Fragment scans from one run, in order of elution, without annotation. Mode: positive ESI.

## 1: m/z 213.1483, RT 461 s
109.1070 21
150.0518 16
194.1120 19
195.1378 13
195.1753 22
196.1254 11
213.1472 100

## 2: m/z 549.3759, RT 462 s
95.0809 7
121.0690 5
247.2401 5
253.1732 5
263.1630 5
265.2520 14
266.2578 6
279.1532 18
307.1564 6
309.2749 19
310.2835 9
337.2746 5
433.2679 11
529.4940 31
530.4879 13
547.3615 17
547.5056 17
549.3748 100

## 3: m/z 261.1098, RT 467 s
258.0714 6
261.1089 100

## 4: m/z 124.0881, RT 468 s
124.0876 100
124.2007 4

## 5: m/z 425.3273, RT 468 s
129.0934 100
143.1078 19
180.9864 28
252.2381 15
265.2598 17
279.2298 41
325.2937 20
337.2280 27
337.2700 87
367.1785 18
407.2936 31
407.3292 15
407.3611 18
408.3580 21
423.2199 15
423.2830 15
423.3272 21
423.3665 16

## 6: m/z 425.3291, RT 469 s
95.0889 13
97.0641 14
97.0989 13
129.0908 100
146.0766 13
183.1313 19
238.7987 13
279.2205 19
280.1686 14
293.1179 13
293.2105 22
294.0611 14
337.2802 39
367.1862 14
407.3605 29
408.3513 16
423.3061 14
423.3791 21

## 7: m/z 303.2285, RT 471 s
145.0879 42
179.0970 14
201.1416 33
265.2597 18
303.2251 100

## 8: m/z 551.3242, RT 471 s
251.1685 3
265.1401 3
337.2749 3
339.2920 5
548.3609 5
548.3971 3
549.1967 4
549.2803 10
549.3675 100

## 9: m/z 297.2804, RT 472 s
83.0457 4
95.0833 7
101.0606 4
113.0945 4
134.0764 5
161.1368 5
169.1194 4
180.1366 4
183.1419 4
221.2230 4
237.2213 5
239.2381 5
251.2341 8
275.2582 4
279.2089 7
280.1327 4
295.2294 4
297.2791 100

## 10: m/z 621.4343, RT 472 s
165.0893 15
207.0945 9
207.1350 76
208.1362 13
249.1501 12
251.1201 33
265.1392 13
266.1449 10
267.1545 33
279.1594 17
298.1365 25
395.2724 9
453.2776 11
618.4375 12
619.3414 10
619.4210 13
619.4686 9
621.4310 100

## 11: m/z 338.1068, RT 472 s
97.0993 11
107.0943 5
109.0986 3
110.1117 6
125.1422 4
147.9103 7
151.1330 5
185.1525 4
237.1702 4
239.2088 8
263.2374 9
265.2545 4
279.2375 3
312.3019 4
334.9842 4
336.2477 4
336.3135 4
338.1102 100

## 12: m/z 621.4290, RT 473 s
124.0519 11
165.0862 20
207.1000 19
207.1343 100
208.1383 16
249.1464 9
251.1230 29
265.1398 15
267.1587 24
279.1514 11
293.1729 7
298.1365 18
453.2781 13
467.3033 8
618.4660 9
619.3845 10
619.4232 14
621.4279 62

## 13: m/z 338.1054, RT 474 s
95.0874 6
137.1284 7
161.1367 5
166.1317 5
167.1819 5
179.1751 7
182.1277 5
187.1159 5
195.1062 5
228.1580 6
239.1648 7
257.2526 6
263.2384 24
264.2278 6
319.2571 6
336.1987 6
336.2750 7
338.1068 100

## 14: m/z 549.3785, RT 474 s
85.9546 13
127.1192 15
163.1466 13
195.0711 12
209.1440 14
235.0895 13
239.0914 42
251.1627 12
275.1983 18
293.1852 21
331.1814 13
337.2721 13
533.4686 13
546.3452 13
547.2986 30
547.3212 35
547.3708 50
549.3792 100

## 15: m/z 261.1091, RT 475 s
213.1469 7
261.1119 100

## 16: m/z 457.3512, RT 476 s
159.1089 18
170.1573 16
173.0831 22
211.1337 19
211.2136 24
217.1927 17
229.1420 100
269.2367 96
270.2090 22
270.2540 21
303.2258 19
323.2953 53
324.3062 19
427.3633 16
437.3643 26
439.3450 49
455.3487 23
457.3457 15

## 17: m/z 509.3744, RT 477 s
133.0869 31
181.0877 48
199.1268 36
207.0832 39
213.1502 69
228.1720 38
236.1241 31
241.2262 31
265.1327 48
277.2189 46
284.2430 33
297.2461 47
337.2484 53
361.2797 37
400.2397 33
491.3275 42
507.3459 91
509.3690 100

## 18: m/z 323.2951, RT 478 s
97.0690 100
97.1012 51
109.1066 74
123.0677 51
135.1190 81
136.1219 55
137.0988 57
163.1138 52
165.0926 39
167.1425 49
173.1310 49
221.1606 48
265.2264 64
283.9898 53
321.1705 39
321.2123 43
321.2346 44

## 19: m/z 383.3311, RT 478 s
97.0646 8
105.0711 11
137.1406 8
145.1056 10
146.1202 10
159.1168 21
165.1678 10
197.1549 8
214.9649 8
215.1760 18
224.1176 9
338.3405 12
339.3255 9
363.3253 9
365.3355 15
367.2476 10
367.3278 18
383.3304 100

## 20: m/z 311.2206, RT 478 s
97.1004 19
99.0810 26
118.0328 15
128.1056 18
133.1047 15
155.1121 15
159.1027 19
177.0912 14
207.1480 16
217.1521 17
233.1879 14
235.2005 15
256.2546 100
257.2604 16
275.2038 14
291.1962 15
309.1606 15
311.2162 35

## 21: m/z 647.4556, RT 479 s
207.1017 27
208.1102 11
249.1446 25
291.1937 70
292.2029 17
333.2011 28
335.1837 29
336.1950 10
337.1053 12
337.2754 10
351.2003 16
353.2318 7
382.1902 7
479.2941 7
629.4791 13
644.4622 8
645.4431 23
647.4520 100

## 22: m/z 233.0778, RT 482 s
173.0437 7
233.0786 100

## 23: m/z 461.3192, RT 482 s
105.0565 10
161.1301 7
181.0798 25
209.1027 6
221.1187 6
275.1780 14
289.2085 11
303.1657 8
303.2269 96
303.2983 6
304.2055 6
304.2341 6
331.2641 6
399.3594 6
445.3239 8
445.4017 6
459.0542 6
459.3214 100

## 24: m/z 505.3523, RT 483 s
97.0668 3
151.1129 4
166.1425 4
181.0520 5
213.1476 5
214.0733 4
228.1182 5
237.2020 4
252.2471 4
335.2742 4
336.3261 4
361.1461 4
361.1904 10
361.2700 100
362.2739 25
461.3471 4
503.3203 9
505.3538 26

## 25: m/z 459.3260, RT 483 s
175.0748 3
181.0766 4
183.0931 3
227.1445 4
245.1260 3
245.2396 4
264.2314 3
275.1764 5
303.2252 31
303.6880 3
304.2228 5
314.2867 3
317.2506 4
415.1957 3
444.2789 3
444.3629 3
457.3061 6
459.3221 100

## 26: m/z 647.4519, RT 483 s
207.0987 18
208.1000 16
249.1454 49
275.1962 9
289.1776 12
291.1912 100
292.1971 21
293.2094 12
333.2051 11
335.1842 44
336.1821 9
351.2075 21
352.2049 7
382.1923 13
631.4756 7
645.4186 12
645.4738 14
647.4470 87

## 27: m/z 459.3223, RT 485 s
125.0585 4
167.0728 7
178.1342 4
181.0894 4
197.0043 5
203.1273 4
221.1454 4
227.1723 3
297.2740 14
303.2298 10
386.3661 4
396.3001 4
439.3493 5
441.3695 4
443.3461 4
457.2931 4
457.3958 5
459.3211 100

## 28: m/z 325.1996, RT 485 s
97.1012 55
141.0956 82
145.1072 92
155.0953 74
161.1283 34
165.0591 87
173.1250 100
221.1139 65
248.2352 53
265.2462 55
266.2590 61
280.2302 57
281.2275 65
284.2735 47
292.1873 32
307.1512 66
323.3080 70

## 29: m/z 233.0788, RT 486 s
233.0197 20
233.0779 100
233.1577 14
233.2155 8

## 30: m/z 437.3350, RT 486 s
109.1011 16
111.0831 14
157.1278 10
158.1275 11
161.0606 12
175.1044 12
197.0727 9
203.1366 12
228.0968 9
233.1966 10
242.1933 11
251.2423 11
287.2445 13
383.1648 11
419.3331 9
435.2767 10
435.3990 9
437.3362 100

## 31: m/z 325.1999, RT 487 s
86.0277 9
97.0918 6
111.0756 7
127.1171 12
135.1145 6
149.0967 9
149.1247 5
185.1612 10
197.1702 7
209.1833 6
265.1457 4
279.1793 5
284.2788 8
286.2680 6
307.1495 6
307.2182 5
323.2816 7
325.1973 100

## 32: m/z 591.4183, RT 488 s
124.0495 19
165.0877 24
207.0920 15
207.1371 100
249.1372 16
251.1203 35
259.2447 12
267.1568 30
279.1583 21
279.2292 18
297.2268 14
298.1393 52
306.2108 11
328.1918 14
395.2721 14
589.4114 41
589.4833 41
591.4211 79

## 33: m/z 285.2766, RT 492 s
85.1003 100
97.1041 63
145.1177 41
153.1242 64
168.1040 63
181.1526 59
187.1656 68
229.1969 43
245.1166 72
248.2355 59
253.1318 61

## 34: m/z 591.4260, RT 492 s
97.1066 19
135.0852 21
207.0900 38
207.1106 56
207.1384 100
222.1057 19
249.1473 35
251.1280 42
266.1438 19
267.1560 31
291.1891 23
298.1107 43
299.1476 20
337.2125 21
404.2947 21
588.4178 20
589.4100 71
589.4655 34

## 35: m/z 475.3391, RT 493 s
121.0640 6
125.0654 5
183.1292 5
195.0954 24
196.1096 5
199.0148 6
248.2046 7
259.1432 5
302.9502 5
303.1079 5
303.2282 100
304.2272 16
305.2363 8
331.2632 18
332.2368 5
362.2003 5
396.3798 5
459.3608 5

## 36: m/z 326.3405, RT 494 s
79.0575 4
137.1306 2
172.1398 4
175.1231 3
181.0993 5
212.9989 4
251.0541 4
256.2607 5
258.2647 3
268.2941 2
285.2777 6
288.1691 2
291.1732 5
308.2045 3
309.1523 4
309.2100 2
324.2800 3
326.3372 100

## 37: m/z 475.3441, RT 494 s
195.0999 12
297.2778 5
298.2922 5
303.1740 6
303.2302 100
304.2303 15
331.2662 3

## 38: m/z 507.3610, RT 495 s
109.1037 38
165.0446 43
167.0460 44
168.0748 46
183.1009 66
193.1278 37
196.1758 41
213.1174 50
213.1485 47
235.1185 97
237.1342 36
249.1524 34
298.2072 33
337.2710 100
347.2608 45
349.1692 33
489.3472 39
505.3461 86

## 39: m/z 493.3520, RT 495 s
81.0759 8
109.1099 10
163.1096 10
179.1529 7
197.1195 7
209.1452 8
211.1000 8
221.1080 14
229.1954 11
237.1234 7
247.1721 7
318.1739 7
338.2776 7
477.3483 9
490.3803 15
491.3297 14
491.3833 20
493.3496 100

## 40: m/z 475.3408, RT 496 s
107.0912 5
163.0974 5
183.1004 6
195.0977 10
237.1419 5
237.2158 7
245.1980 6
265.2299 5
303.1144 5
303.2303 100
304.2323 18
319.1975 5
361.2652 6
379.3522 6
383.2924 5
454.3246 6
456.3315 5
475.3386 9

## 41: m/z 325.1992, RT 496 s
169.0990 23
181.1076 24
193.1049 21
199.1112 18
215.1193 23
234.2283 20
257.2683 18
267.2729 11
268.2741 24
273.1896 27
284.2559 22
286.2823 17
309.1958 18
314.1063 11
323.2079 22
323.2745 24
323.2961 36
325.1953 100

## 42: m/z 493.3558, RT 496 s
91.0565 46
173.1392 39
199.1306 38
209.1270 41
211.1925 49
215.1267 57
224.2075 39
225.1529 33
239.1304 44
245.2305 44
277.2069 33
279.2252 36
339.3044 33
351.2397 40
377.2928 35
462.3710 35
475.2975 35
491.3915 100

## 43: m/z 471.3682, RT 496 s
81.0753 23
154.1340 32
179.1774 23
193.1620 29
195.0939 40
215.1214 55
216.1380 27
224.2009 26
281.2465 44
297.2044 21
297.2425 100
297.2778 99
298.2168 24
298.2839 58
303.2323 45
453.2420 23
469.3664 29
469.4202 43

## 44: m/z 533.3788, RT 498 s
146.1052 7
196.1176 7
197.1910 6
210.1879 9
243.1723 7
247.2401 5
256.1750 10
257.1719 5
267.0611 5
268.2335 7
349.2401 5
361.2526 7
361.2729 9
362.2500 6
431.3270 7
530.4434 5
531.3921 8
533.3781 100

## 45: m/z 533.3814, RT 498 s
143.1062 4
186.1095 4
197.1258 5
207.0722 5
207.1013 5
210.1350 4
210.1562 5
210.1933 4
221.1203 4
236.1546 5
238.0970 4
256.1951 6
277.1380 4
277.2044 4
361.2301 5
475.2521 3
531.3911 5
533.3761 100

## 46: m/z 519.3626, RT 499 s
143.1074 13
152.0694 8
164.0667 8
167.1202 16
195.1510 9
220.1876 11
224.2217 8
254.1995 10
255.1684 8
263.2360 14
276.1595 9
289.1655 9
291.1996 9
328.2193 15
331.2494 8
503.4174 10
517.3560 24
519.3680 100

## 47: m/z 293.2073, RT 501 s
97.0680 29
97.0999 21
125.0952 31
133.1018 15
137.0984 44
151.1214 35
165.1337 25
167.0981 14
177.1658 26
179.1414 16
209.1050 15
210.1142 19
223.1067 15
275.2072 47
277.1312 22
277.2110 29
291.2056 19
293.2035 100

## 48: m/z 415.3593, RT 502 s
95.0338 8
109.0436 6
109.1012 5
177.1675 5
190.0195 6
215.1452 7
229.1699 5
239.1406 5
301.1314 8
302.1565 7
318.2531 5
398.3657 5
413.0898 6
413.1318 7
413.2661 100
413.3238 10
413.3630 6
415.3597 67

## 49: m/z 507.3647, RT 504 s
189.1130 3
213.1464 8
227.1295 6
229.1368 8
249.1497 6
250.1484 3
319.2641 5
323.2860 7
324.2928 5
337.2765 6
489.3774 6
491.3657 13
492.3794 5
504.3994 3
505.3397 13
505.3902 20
505.4268 12
507.3622 100

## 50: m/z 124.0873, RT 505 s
124.0469 12
124.0887 100
124.2842 2

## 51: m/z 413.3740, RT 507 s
117.0690 47
133.1000 38
145.0961 36
147.0834 42
173.1219 74
191.1431 49
199.1407 47
221.1953 39
241.1796 65
255.2113 38
269.1964 38
329.2453 44
353.3368 42
395.3743 81
396.3472 44
396.3753 61
411.3178 100
411.3684 79

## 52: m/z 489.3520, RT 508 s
143.1018 9
151.1144 9
161.1278 12
171.0759 10
176.1547 10
181.0743 11
209.1026 19
218.1542 10
229.1359 10
303.2266 100
303.3184 9
304.1824 10
304.2367 21
367.2065 11
375.2652 10
473.3546 12
487.2940 16
487.3633 30

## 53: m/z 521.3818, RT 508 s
109.1022 11
167.0707 15
168.1084 11
183.1388 11
195.1495 13
210.1780 14
224.2047 11
249.1484 44
264.2361 11
265.2471 12
337.2760 14
367.2482 24
505.3495 23
518.3516 18
518.3832 15
519.3513 16
519.4155 14
521.3808 100

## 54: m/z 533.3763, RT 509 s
79.0521 7
239.2020 5
253.1413 5
256.2018 5
266.1505 6
270.2449 5
275.1837 6
279.1935 5
282.2702 6
306.2014 5
348.2213 5
361.2736 14
365.3275 6
377.3391 6
518.3396 5
531.3669 14
531.4120 7
533.3738 100

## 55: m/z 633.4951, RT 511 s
275.2043 13
279.2332 19
321.2691 22
335.2081 14
337.2740 50
338.2471 16
338.2909 12
353.2133 13
353.2687 23
366.2001 21
615.3827 12
615.5045 100
616.3837 13
616.4991 33
617.5073 21
618.5134 16
631.4456 57
633.5010 32

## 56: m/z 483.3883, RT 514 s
97.1006 14
109.1010 20
125.0928 12
135.0729 9
185.1354 18
201.1480 97
224.2135 9
265.2471 11
297.2754 15
323.2952 100
324.2976 18
325.3048 11
338.2499 11
341.3005 17
407.3304 11
465.3955 20
481.3757 10
483.3880 13

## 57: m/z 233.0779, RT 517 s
192.9305 20
193.0970 22
216.1323 27
233.0751 100

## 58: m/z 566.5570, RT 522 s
252.1912 3
252.2677 9
253.2726 4
264.2659 100
265.2699 15
282.2707 13
283.2766 4
530.5433 4
548.3958 4
548.5376 58
549.5364 23
550.5565 6
564.4106 5

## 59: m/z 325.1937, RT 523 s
180.1360 17
193.0271 14
198.1889 13
223.1721 15
250.2418 9
269.1237 6
307.2514 18
308.1794 14
323.2961 23
325.1933 100

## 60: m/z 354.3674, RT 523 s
95.0826 3
121.1017 2
159.1189 2
165.1238 3
212.1987 4
218.1340 2
242.2154 2
255.0565 1
259.1865 1
279.2205 3
284.2584 2
284.2963 14
317.2365 2
326.3543 2
335.2046 2
337.2299 2
352.3495 3
354.3707 100

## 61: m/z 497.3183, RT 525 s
156.1439 9
163.1105 10
177.1252 9
199.1377 11
213.1201 9
213.1491 27
227.1651 12
245.1949 12
248.1821 7
255.1957 8
279.2158 11
284.2394 7
299.2487 7
475.3969 10
477.4513 9
480.4285 7
495.3773 18
497.3155 100

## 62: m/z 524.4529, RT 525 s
109.1047 12
155.1116 14
223.1673 15
224.1570 20
224.2005 100
229.1401 20
242.2103 87
243.1622 12
243.2159 16
260.1952 26
260.2232 52
261.2243 19
265.2581 13
297.2764 17
506.4484 35
507.3712 13
507.4520 12
508.4324 13

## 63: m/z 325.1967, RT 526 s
111.0651 19
123.1171 34
194.0449 22
195.1705 19
200.1056 14
224.2332 14
255.0805 9
263.1569 19
289.1752 10
290.2191 30
294.2132 17
296.3284 20
306.3058 15
307.2255 18
323.3150 28
325.1936 100

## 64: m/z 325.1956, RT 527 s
100.9824 16
124.0754 11
151.1421 12
169.0882 10
177.1083 6
180.0610 6
212.0074 10
228.2045 11
265.2180 10
323.2563 10
323.2982 18
325.1959 100

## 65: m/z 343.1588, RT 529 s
107.0880 15
163.0076 14
163.0778 100
163.8599 10
185.1134 10
245.1525 15
267.2817 17
282.2818 7
299.2018 12
307.1880 3
341.2816 12

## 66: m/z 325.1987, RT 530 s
93.0714 13
95.0874 19
146.0998 15
175.0798 25
179.1154 5
209.1650 17
214.0683 15
233.2220 20
264.1800 22
293.2282 16
306.3207 12
307.2403 17
309.1608 4
323.1646 7
323.3017 18
325.2009 100

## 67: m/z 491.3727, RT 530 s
124.0621 10
155.1496 13
181.0533 10
213.1491 17
238.2174 10
241.2210 9
245.1532 8
293.2602 9
297.2253 8
303.2058 8
317.2275 10
331.2612 11
345.2646 19
393.3206 9
397.2992 8
433.3345 8
489.3869 8
491.3728 100

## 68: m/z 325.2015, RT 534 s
108.0910 18
117.0850 15
124.0462 15
209.1521 22
227.1665 10
267.1218 8
281.1733 19
289.1812 21
293.1812 17
298.2947 12
305.1517 11
305.2156 9
307.2684 19
323.2576 23
325.2032 100

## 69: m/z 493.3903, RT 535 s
149.0709 14
211.1746 10
213.0693 10
213.1471 100
215.1593 11
230.2156 14
237.1600 10
238.1710 22
239.1898 17
256.1942 11
260.2661 10
321.2366 9
321.2779 43
474.3912 13
476.4205 11
491.3470 16
491.3868 15
493.3867 39

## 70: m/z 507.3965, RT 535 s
95.0814 44
111.1157 60
177.1034 50
178.1295 54
197.1523 54
213.1255 55
224.2000 75
225.1394 87
229.1429 68
251.1632 51
261.1807 42
284.1949 46
297.2893 89
321.2849 100
357.2092 44
487.5138 52
491.3710 48
505.4138 58

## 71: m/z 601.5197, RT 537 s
184.1331 8
209.1627 7
223.1665 10
227.1616 8
231.1938 8
250.1895 6
255.2084 9
256.1433 6
260.2145 7
269.2098 7
283.2808 8
297.1064 7
317.1703 7
337.2753 7
338.2857 7
362.3487 7
503.3698 7
601.5138 100

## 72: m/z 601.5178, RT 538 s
95.0885 9
99.0784 10
121.0992 6
168.1428 6
183.1442 12
205.1551 6
231.1534 6
235.1697 9
263.2050 7
325.2409 10
337.1989 6
428.3445 7
475.3803 7
526.4622 8
583.5010 8
599.4227 9
599.4767 9
601.5119 100

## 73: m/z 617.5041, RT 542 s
95.0883 13
141.0936 11
173.1292 10
226.1376 9
261.2136 11
263.2139 10
263.2393 11
270.1661 10
270.1928 10
279.2317 21
283.2536 16
320.2200 10
321.2750 43
322.2759 17
337.2739 100
338.2775 19
525.4799 9
615.4597 40

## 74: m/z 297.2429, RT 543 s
95.0725 24
109.0657 20
125.0964 18
137.1315 22
163.0568 19
167.1087 23
181.0876 21
183.1040 26
183.1282 100
188.1583 19
221.1523 18
233.2244 30
234.2268 19
252.2074 29
262.1994 18
277.2245 47
279.2079 55
279.2412 48

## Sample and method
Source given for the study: environmental samples
Instrument: maXis
Study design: Soil swabs were collected near human cadavers placed outdoors at three facilities across four seasons to follow metabolite changes during decomposition. Blank swabs and solvent blanks were included.
Run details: treatment: cadaver decomposition; setting: semi-arid steppe facility; material: soil swab near human cadaver; method: reverse phase C18, positive ESI, maXis II
Project: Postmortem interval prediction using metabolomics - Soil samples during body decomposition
